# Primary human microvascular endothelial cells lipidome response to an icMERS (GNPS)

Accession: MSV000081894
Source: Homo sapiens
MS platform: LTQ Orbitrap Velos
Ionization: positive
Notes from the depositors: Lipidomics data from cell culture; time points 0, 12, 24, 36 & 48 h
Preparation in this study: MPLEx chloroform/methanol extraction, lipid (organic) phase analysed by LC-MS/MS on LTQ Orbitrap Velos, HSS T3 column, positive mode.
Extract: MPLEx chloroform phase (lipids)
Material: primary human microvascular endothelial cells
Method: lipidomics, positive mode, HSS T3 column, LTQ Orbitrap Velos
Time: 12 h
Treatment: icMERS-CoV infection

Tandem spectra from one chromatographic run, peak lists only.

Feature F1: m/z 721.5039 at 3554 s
184.0728:999;185.0764:195;581.5392:104;186.0771:57;495.2618:29;607.3913:23;551.3225:22;663.4421:21

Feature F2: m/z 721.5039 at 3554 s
581.6087:999;184.0612:781;663.5103:392;580.5986:293;579.6479:182;185.0274:117;705.6287:55;704.7193:42;607.4312:34;186.0882:31;703.8163:21;664.6318:21;483.4474:21;713.4318:21;451.5062:20

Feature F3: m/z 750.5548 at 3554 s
609.6819:999;390.3005:851;663.4972:732;364.2717:686;707.5338:685;732.6098:430;607.5877:415;184.0902:337;608.7095:327;387.3041:322;361.2675:202;664.4946:144;733.7899:137;652.7409:133;185.1533:106;606.4446:83;625.7362:80;186.2070:64;627.7131:60;392.3914:50;565.5107:49;715.8437:48;386.3586:40;651.5037:34;626.5536:34;359.2475:33;724.1688:30;537.2355:29

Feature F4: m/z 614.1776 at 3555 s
357.0666:999;359.0651:652;358.0667:452;356.0694:290;223.0801:243;221.0839:214;355.0687:207;287.0059:205;149.0442:184;283.0479:169;404.9785:154;301.0591:133;402.9830:118;268.9954:115;222.0843:114;286.0098:92;419.0307:90;282.0504:88;285.0089:88;281.0503:85;417.0340:81;403.9798:77;151.0406:73;299.0622:72;241.0915:65;288.0056:61;239.0937:61;418.0317:60

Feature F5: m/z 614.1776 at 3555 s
357.0687:999;359.0816:645;358.0752:484;356.0827:290;355.0783:187;597.1238:137;581.2134:124;373.0890:67;283.1368:51;375.1946:48;223.1229:40;269.1166:36;595.6118:32;281.0553:30;221.1628:29;557.5047:25;374.1759:23;285.0344:23

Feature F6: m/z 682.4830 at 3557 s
665.6294:999;664.6154:316;626.4375:257;561.7946:119;549.6978:98;411.8283:90;674.0953:79;646.7873:67;608.2070:65;537.6752:63;409.3790:63;648.6465:58;624.6395:54;535.6569:52;503.5778:50;437.4681:49;337.3953:47;605.5880:45;181.0361:44;663.5453:42;647.6242:42;609.3604:42;570.3560:41;544.6522:39;556.5573:39;159.0886:37;601.5026:36;581.8282:36

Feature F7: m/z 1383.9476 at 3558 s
815.6272:999;816.8169:321;580.6323:267;1223.4501:258;788.7943:243;815.0010:200;1347.9819:181;1366.4899:167;1247.0382:155;595.6600:151;681.7876:151;596.7274:144;798.7537:130;790.9298:126;617.5399:103;678.5170:91;964.9779:61;670.5077:59;569.7578:51;789.6050:49;794.8143:38

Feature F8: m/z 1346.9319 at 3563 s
1143.9628:999;657.7601:336;656.7753:295;638.7264:271;819.7907:253;981.8740:194;1142.9996:136;639.6920:126;640.5640:107;763.7825:99;1039.4382:82;762.7866:55;980.9647:49;1022.7785:45;1019.9265:43;859.8862:42;1145.2653:40;860.9161:33;1328.6025:31;1076.5161:24;818.5690:24

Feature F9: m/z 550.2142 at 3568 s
221.0836:999;295.1019:360;239.0942:313;369.1205:285;225.0422:267;149.0443:258;281.0500:215;265.2708:163;264.2674:160;299.0607:147;207.0316:109;355.0688:91;147.0651:88;95.0849:30;313.1129:29;282.2776:28;167.0550:27;109.1007:24;209.0111:21;341.0147:21

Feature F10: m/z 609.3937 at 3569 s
497.2704:999;553.3333:806;496.2680:490;552.3314:175;609.3954:157;441.2077:92;440.2060:73;495.2632:57

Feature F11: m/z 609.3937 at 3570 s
553.3373:999;355.0664:323;552.4324:235;497.3072:69;553.9543:38;496.2819:34;551.5548:23

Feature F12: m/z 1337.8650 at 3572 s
1134.7894:999;630.6657:762;1117.0533:746;768.5632:551;697.6890:450;1320.1025:385;969.8476:349;971.7914:314;1014.0938:265;772.7637:227;1318.9861:223;972.8128:214;1278.0066:183;1133.1199:178;392.3237:157;607.5408:137;540.4052:119;309.3770:114;687.8511:100;732.8752:100;694.6907:96;685.4794:86;1112.2021:77;731.4496:71;532.2552:69;851.8929:58

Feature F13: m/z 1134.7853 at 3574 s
1116.8430:999;630.6502:566;954.8050:171;972.7158:150;648.6116:98;792.7175:65;612.5197:40;810.8734:34

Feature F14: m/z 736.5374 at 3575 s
184.0726:999;185.0764:211;266.2832:137;186.0769:88;292.2994:60;551.3256:55;294.3148:44;295.3182:39;495.2632:37;124.9996:35;283.2614:30;284.2655:28;607.3912:21

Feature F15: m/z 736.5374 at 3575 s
663.5272:999;184.0760:885;185.0179:257;266.2990:159;283.3386:142;718.7707:101;284.2698:101;551.5660:94;186.0627:85;719.7820:68;465.4418:68;664.3195:57;292.3434:52;294.3668:48;285.3534:47;701.7528:45;312.3807:44;595.6566:40;255.2865:38;311.3661:32;612.6805:29;607.5514:28;269.1137:25;547.5278:25;641.3174:23;227.1102:22;463.5120:20

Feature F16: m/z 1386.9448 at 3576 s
1020.9426:999;1368.8584:712;567.1842:491;1196.7994:486;1220.6365:373;725.4629:344;1021.9768:325;788.7797:276;1023.0144:187;1182.7769:152;763.7391:151;1120.4618:149;821.8527:136;1369.7599:102

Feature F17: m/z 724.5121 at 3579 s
364.2257:999;311.2887:809;665.5939:437;361.2737:306;706.4750:193;664.5068:164;663.4669:131;681.5557:76;707.5680:52;605.5296:38;667.3029:35;600.6003:31;668.5320:28;583.5172:25;266.2422:23;581.6322:23

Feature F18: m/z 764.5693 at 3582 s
184.0520:999;579.5421:743;185.0901:324;404.3322:167;578.5755:89;186.1029:85;584.5221:74;666.7141:74;378.2722:73;361.3276:62;663.5975:55;746.8008:47;678.6406:34;387.2980:30;664.4203:25;585.1223:25;602.6353:24;525.4126:24;434.1554:22;665.6703:22

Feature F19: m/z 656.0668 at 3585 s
637.7308:999;638.7233:677;371.3986:587;341.3627:387;203.2483:171;353.3290:147;599.6028:143;639.6774:139;367.4157:135;600.6292:130;315.2894:117;620.7057:109;171.1487:103;147.1120:93;185.0846:91;325.2349:84;176.8668:82;567.7431:78;215.2225:76;297.3483:75;181.0628:73;581.6451:72;301.2872:69;175.1523:67;368.3175:67;595.8454:62;265.2888:62;213.1994:61

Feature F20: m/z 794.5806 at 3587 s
184.0727:999;132.1378:707;653.5461:374;164.0077:132;631.5654:104;751.5203:79;120.9661:51;264.2671:38;390.3069:25;391.3116:23

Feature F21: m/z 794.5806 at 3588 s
653.6110:999;751.6413:367;184.0766:186;735.7469:73;613.8250:67;406.3955:50;609.6555:49;390.3831:49;405.3356:46;404.3586:38;631.8278:37;776.8029:35;734.7700:35;639.7523:33;750.5822:30;607.5918:29;664.5791:28;654.5618:25;612.7279:24;671.7016:23;265.2212:22;391.4483:20

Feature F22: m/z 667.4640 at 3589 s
498.2732:999;499.2765:846;442.2112:586;497.2706:480;441.2084:312;443.2148:296;555.3416:150;440.2039:139;386.1468:116;554.3393:106;385.1468:93;496.2657:82;387.1479:53;649.5338:43;306.2147:33;380.9410:31;563.6282:30;267.7029:29;99.9975:29;459.9981:28;501.5953:28;281.8454:28;603.1252:27;234.1256:27

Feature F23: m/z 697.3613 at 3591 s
323.3094:999;680.3104:829;340.0063:355;679.5172:262;305.3471:212;678.2645:51

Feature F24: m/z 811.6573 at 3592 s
184.0449:999;793.6705:223;751.5573:143;752.5589:113;670.5969:89;627.5766:22

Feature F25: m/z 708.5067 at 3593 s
551.3268:999;495.2638:650;607.3890:614;663.4514:135;439.2013:45

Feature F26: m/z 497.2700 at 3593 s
441.2079:999;440.2049:829;497.2702:715;384.1429:635;385.1454:526;328.0803:202;383.1396:166;329.0833:109;439.2010:107;327.0768:95

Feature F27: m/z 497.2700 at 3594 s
440.3531:999;441.2244:525;439.5299:216;384.2151:44;385.1869:25

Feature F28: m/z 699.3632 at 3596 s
682.3300:999;323.3654:549;325.3962:420;324.3902:232;681.1629:129;340.1076:128;342.1471:104;341.1605:83;307.3334:42;306.3535:33;223.2193:32;679.5892:31

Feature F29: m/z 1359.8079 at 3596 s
994.7136:999;495.2413:638;1156.8088:365;818.7692:287;386.6599:284;402.4314:275;1234.7838:274;852.6429:253;496.2393:245;1346.0934:244;333.3484:242;201.7607:241;792.0007:237;148.9662:237;857.4884:236;304.8694:234;498.3505:230;891.6422:227;1059.7146:225;852.8693:219;92.9031:212

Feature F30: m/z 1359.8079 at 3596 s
994.7575:999;1156.9292:621;995.7971:555;1157.8621:399;793.7300:62;822.4250:52;678.5884:52
